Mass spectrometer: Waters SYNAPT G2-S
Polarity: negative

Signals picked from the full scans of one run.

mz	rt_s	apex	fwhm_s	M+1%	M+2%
355.240	991	2.2e2	35	-	-
331.185	994	2.7e2	26	-	-
273.000	994	2.6e2	12	-	-
319.223	994	2.5e2	35	-	-
224.134	994	2.4e2	55	-	-
365.224	994	2.4e2	40	-	-
474.265	994	2.3e2	23	-	-
570.309	998	2.8e2	52	-	-
251.167	998	2.6e2	84	-	-
313.099	998	2.4e2	21	-	-
321.000	998	2.2e2	35	-	-
612.354	1001	2.8e2	64	-	-
724.592	1001	2.8e2	32	-	-
223.138	1001	2.7e2	87	-	-
529.397	1001	2.6e2	64	-	-
332.915	1001	2.5e2	29	-	-
234.154	1001	2.4e2	35	-	-
267.124	1004	2.6e2	23	-	-
171.074	1004	2.5e2	38	-	-
383.305	1004	2.4e2	23	-	-
117.939	1004	2.4e2	41	-	-
182.016	1004	1.9e2	15	-	-
183.013	1007	2.7e2	26	-	-
157.910	1007	2.6e2	63	-	-
519.343	1007	2.5e2	203	-	-
367.896	1007	2.4e2	44	-	-
261.038	1007	2.2e2	41	-	-
180.085	1010	2.3e2	44	-	-
940.750	1010	2.1e2	29	-	-
471.310	1013	2.5e2	23	-	-
243.163	1013	2.4e2	58	-	-
323.217	1017	2.6e2	29	-	-
356.907	1017	2.5e2	20	-	-
237.153	1017	2.2e2	49	-	-
527.283	1020	2.8e2	108	-	-
248.169	1020	2.6e2	55	-	-
322.207	1020	2.4e2	90	-	-
738.606	1020	2.3e2	32	-	-
784.641	1020	2.2e2	26	-	-
265.109	1020	2.2e2	26	-	-
559.405	1020	2.2e2	34	-	-
345.129	1020	2.2e2	43	-	-
192.896	1020	1.8e2	35	-	-
281.139	1023	2.6e2	29	-	-
282.251	1026	2.6e2	107	-	-
792.432	1026	2.4e2	58	-	-
585.328	1026	2.4e2	64	-	-
199.104	1026	2.3e2	32	-	-
211.139	1026	2.2e2	70	-	-
365.148	1026	2.2e2	26	-	-
69.008	1026	2.0e2	35	-	-
272.231	1029	2.5e2	73	-	-
238.076	1033	2.4e2	64	-	-
224.133	1036	2.7e2	47	-	-
131.003	1036	2.5e2	101	-	-
239.096	1036	2.3e2	41	-	-
287.148	1036	2.2e2	21	-	-
355.240	1039	2.7e2	128	-	-
1008.827	1039	2.5e2	14	-	-
323.153	1039	2.3e2	35	-	-
300.259	1042	2.9e2	58	-	-
353.207	1042	2.6e2	46	-	-
365.226	1042	2.2e2	58	-	-
251.131	1046	2.7e2	142	-	-
251.167	1046	2.5e2	32	-	-
481.403	1046	2.4e2	87	-	-
291.078	1049	2.8e2	49	-	-
341.263	1049	2.6e2	119	-	-
228.165	1049	2.6e2	69	-	-
835.549	1049	2.6e2	70	-	-
519.343	1049	2.5e2	203	-	-
756.613	1049	2.5e2	26	-	-
612.354	1049	2.4e2	40	-	-
1104.777	1049	2.3e2	67	-	-
966.578	1049	2.0e2	40	-	-
383.132	1052	2.9e2	43	-	-
441.234	1052	2.8e2	46	-	-
195.033	1052	2.8e2	203	-	-
265.181	1052	2.6e2	37	-	-
1063.552	1052	2.3e2	46	-	-
730.386	1052	2.3e2	58	-	-
234.159	1052	2.1e2	26	-	-
362.159	1055	2.6e2	23	-	-
439.361	1055	2.5e2	81	-	-
251.167	1055	2.5e2	32	-	-
381.362	1055	2.4e2	47	-	-
319.223	1055	2.2e2	43	-	-
568.807	1055	2.1e2	26	-	-
215.042	1058	2.6e2	78	-	-
315.191	1058	2.4e2	29	-	-
526.826	1058	2.2e2	32	-	-
172.949	1058	2.2e2	41	-	-
239.062	1058	2.1e2	41	-	-
179.043	1058	2.1e2	44	-	-
157.940	1061	2.5e2	55	-	-
394.163	1061	2.3e2	55	-	-
92.940	1061	2.1e2	17	-	-
237.912	1064	2.4e2	34	-	-
723.524	1064	2.3e2	61	-	-
339.171	1064	2.1e2	17	-	-
